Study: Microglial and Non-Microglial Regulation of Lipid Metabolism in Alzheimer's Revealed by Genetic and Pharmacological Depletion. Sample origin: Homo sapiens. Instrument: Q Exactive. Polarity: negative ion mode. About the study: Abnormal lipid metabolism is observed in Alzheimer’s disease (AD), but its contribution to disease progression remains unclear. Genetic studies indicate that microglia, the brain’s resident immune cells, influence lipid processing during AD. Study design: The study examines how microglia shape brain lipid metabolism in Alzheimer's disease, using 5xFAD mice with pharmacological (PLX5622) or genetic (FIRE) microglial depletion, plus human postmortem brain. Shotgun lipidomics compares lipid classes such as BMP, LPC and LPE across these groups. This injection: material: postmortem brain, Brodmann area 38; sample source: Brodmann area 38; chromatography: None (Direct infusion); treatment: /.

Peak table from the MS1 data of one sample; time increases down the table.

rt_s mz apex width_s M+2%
145 701.939 5.7e4 12 -
145 665.310 5.5e4 4 -
145 609.448 4.5e4 23 -
145 703.900 3.8e4 4 -
145 650.397 3.8e4 15 -
145 586.859 3.5e4 10 -
145 588.325 2.6e4 5 -
145 620.860 4.2e4 23 -
145 593.231 3.1e4 4 -
146 605.868 4.7e4 7 -
147 594.876 4.8e4 15 -
148 735.437 5.5e4 17 -
148 765.520 3.2e4 4 -
149 978.880 6.1e4 13 -
149 562.259 5.8e4 8 -
149 880.937 5.8e4 8 -
149 772.522 5.8e4 6 -
149 565.514 5.7e4 12 -
149 559.452 5.3e4 9 -
149 785.434 5.0e4 3 -
149 628.538 4.9e4 21 -
149 699.309 4.7e4 6 -
149 921.645 4.6e4 4 -
149 723.490 4.4e4 4 -
149 766.509 4.3e4 6 -
149 716.517 4.2e4 5 -
149 730.947 4.1e4 18 -
149 910.929 4.1e4 15 -
149 746.481 4.0e4 4 -
149 640.942 5.3e4 8 -
149 795.895 4.7e4 13 -
149 917.531 3.7e4 3 -
150 586.346 4.0e4 10 -
151 606.884 4.7e4 13 -
151 980.560 3.5e4 4 -
151 905.650 3.3e4 6 -
151 591.224 3.1e4 4 -
151 711.898 6.0e4 31 -
151 740.935 5.8e4 32 -
151 901.421 5.7e4 21 -
151 951.417 5.6e4 16 -
151 988.835 5.6e4 14 -
151 940.920 5.6e4 21 -
151 756.929 5.5e4 6 -
151 587.499 5.4e4 15 -
151 906.918 5.3e4 13 -
151 692.441 5.2e4 15 -
151 834.425 5.2e4 5 -
151 672.875 5.2e4 19 -
151 916.914 5.0e4 9 -
151 884.923 4.7e4 13 -
151 604.357 4.5e4 5 -
151 866.918 4.0e4 8 -
151 867.514 3.7e4 4 -
151 977.876 3.6e4 4 -
151 853.839 3.6e4 11 -
151 865.569 3.1e4 4 -
152 778.532 6.0e4 18 -
152 898.501 6.0e4 10 -
152 851.424 5.6e4 13 -
152 683.933 5.4e4 22 -
152 674.361 4.6e4 13 -
152 769.495 4.5e4 7 -
152 860.534 4.4e4 5 -
152 955.556 4.2e4 21 -
152 862.388 4.0e4 14 -
152 634.367 3.7e4 9 -
152 786.559 3.7e4 10 -
152 777.435 3.6e4 6 -
152 709.364 3.4e4 9 -
152 949.520 3.4e4 6 -
152 975.414 3.8e4 5 -
152 805.495 3.5e4 14 -
152 810.557 3.3e4 5 -
153 558.061 3.7e4 9 -
153 602.341 3.7e4 6 -
153 753.949 3.0e4 4 -
154 661.901 3.2e4 4 -
156 794.890 4.4e4 5 -
156 765.520 2.9e4 5 -
156 948.833 2.7e4 4 -
157 604.357 3.2e4 4 -
157 760.479 2.5e4 5 -
158 822.521 6.1e4 13 -
158 768.432 5.2e4 10 -
158 585.307 4.6e4 12 -
158 597.423 4.1e4 12 -
158 660.547 4.0e4 4 -
158 768.950 3.9e4 19 -
158 586.309 3.8e4 7 -
158 709.364 3.4e4 6 -
158 593.231 3.2e4 8 -
158 603.318 2.9e4 3 -
158 882.505 2.7e4 4 -
158 942.800 5.4e4 5 -
158 605.868 4.1e4 8 -
158 810.557 4.0e4 6 -
158 860.535 3.4e4 4 -
158 723.256 2.8e4 3 -
158 826.509 2.7e4 6 -
